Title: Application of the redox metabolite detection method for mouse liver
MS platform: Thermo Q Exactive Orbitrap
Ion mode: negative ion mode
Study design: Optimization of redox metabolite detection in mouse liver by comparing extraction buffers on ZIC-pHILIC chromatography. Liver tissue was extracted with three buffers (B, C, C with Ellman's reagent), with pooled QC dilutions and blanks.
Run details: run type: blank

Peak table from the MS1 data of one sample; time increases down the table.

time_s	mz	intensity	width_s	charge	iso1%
3	307.195	1.6e4	3	-	-
6	108.046	1.4e4	9	-	-
8	206.047	1.7e4	9	-	-
8	219.940	1.7e4	11	-	-
8	173.118	1.5e4	8	-	-
8	83.050	1.2e4	6	-	-
8	353.343	1.2e4	9	-	-
9	153.056	2.0e4	9	-	-
9	86.025	1.7e4	9	-	-
9	130.087	1.6e4	8	-	-
9	259.921	1.4e4	14	-	-
9	310.177	1.2e4	5	-	-
9	321.896	1.1e4	6	-	-
11	167.058	1.9e4	9	-	-
11	164.036	1.5e4	8	-	-
11	250.152	1.2e4	11	-	-
12	166.958	1.9e4	9	-	-
12	240.059	1.6e4	8	-	-
12	122.036	1.3e4	9	-	-
14	275.169	1.7e4	26	-	-
14	132.930	1.6e4	14	-	-
14	212.075	1.5e4	12	-	-
14	167.108	1.5e4	9	-	-
14	186.115	1.5e4	15	-	-
14	123.009	1.4e4	11	-	-
14	181.087	1.1e4	6	-	-
15	125.024	2.2e4	35	-	-
15	313.910	1.6e4	12	-	-
15	142.051	1.3e4	8	-	-
15	211.098	1.3e4	8	-	-
15	188.112	1.3e4	6	-	-
15	130.051	1.2e4	9	-	-
17	173.118	2.1e4	8	-	-
17	85.004	2.0e4	41	-	-
17	119.050	1.7e4	20	-	-
17	230.986	1.5e4	3	-	-
17	224.931	1.5e4	4	-	-
17	275.936	1.5e4	5	-	-
17	224.028	1.3e4	20	-	-
17	273.917	1.3e4	8	-	-
18	153.997	2.1e4	53	-	-
18	343.899	1.6e4	11	-	-
18	102.064	1.5e4	6	-	-
18	201.077	1.4e4	23	-	-
18	335.051	1.3e4	9	-	-
18	241.057	1.1e4	15	-	-
20	145.087	1.9e4	18	-	-
20	236.979	1.8e4	9	-	-
20	151.051	1.7e4	26	-	-
20	113.036	1.5e4	9	-	-
20	197.082	1.5e4	12	-	-
20	159.973	1.4e4	8	-	-
20	259.955	1.2e4	6	-	-
20	350.870	1.1e4	8	-	-
20	228.075	1.1e4	11	-	-
21	116.072	1.7e4	9	-	-
21	283.932	1.4e4	12	-	-
21	163.004	1.3e4	11	-	-
23	123.045	2.4e4	12	-	-
23	295.228	2.1e4	6	-	-
23	164.955	2.1e4	14	-	-
23	167.058	1.5e4	12	-	-
23	141.019	1.5e4	12	-	-
23	109.077	1.5e4	18	-	-
23	99.926	1.5e4	6	-	-
23	215.093	1.3e4	6	-	-
24	315.058	1.2e4	14	-	-
24	240.059	1.5e4	3	-	-
24	94.030	1.5e4	11	-	-
24	126.056	1.5e4	9	-	-
24	405.874	1.4e4	5	-	-
24	230.986	1.4e4	8	-	-
24	191.129	1.4e4	12	-	-
24	321.896	1.3e4	9	-	-
26	236.174	1.9e4	7	-	-
26	247.170	1.6e4	8	-	-
26	466.989	1.5e4	6	-	-
26	166.015	1.5e4	6	-	-
26	373.064	1.3e4	8	-	-
26	227.166	1.1e4	3	-	-
27	126.020	1.9e4	20	-	-
27	123.009	1.8e4	23	-	-
27	86.025	1.6e4	21	-	-
27	236.979	1.5e4	12	-	-
27	236.125	1.3e4	15	-	-
27	170.119	1.2e4	12	-	-
29	145.087	1.9e4	26	-	-
29	212.075	1.7e4	15	-	-
29	251.148	1.7e4	3	-	-
29	359.892	1.7e4	6	-	-
29	455.321	1.6e4	29	-	-
29	162.982	1.5e4	6	-	-
29	365.177	1.4e4	8	-	-
29	89.043	1.4e4	12	-	-
29	403.265	1.4e4	5	-	-
29	316.018	1.3e4	12	-	-
29	154.960	1.2e4	9	-	-
30	223.077	1.8e4	15	-	-
30	242.176	1.7e4	7	-	-
30	130.051	1.2e4	9	-	-
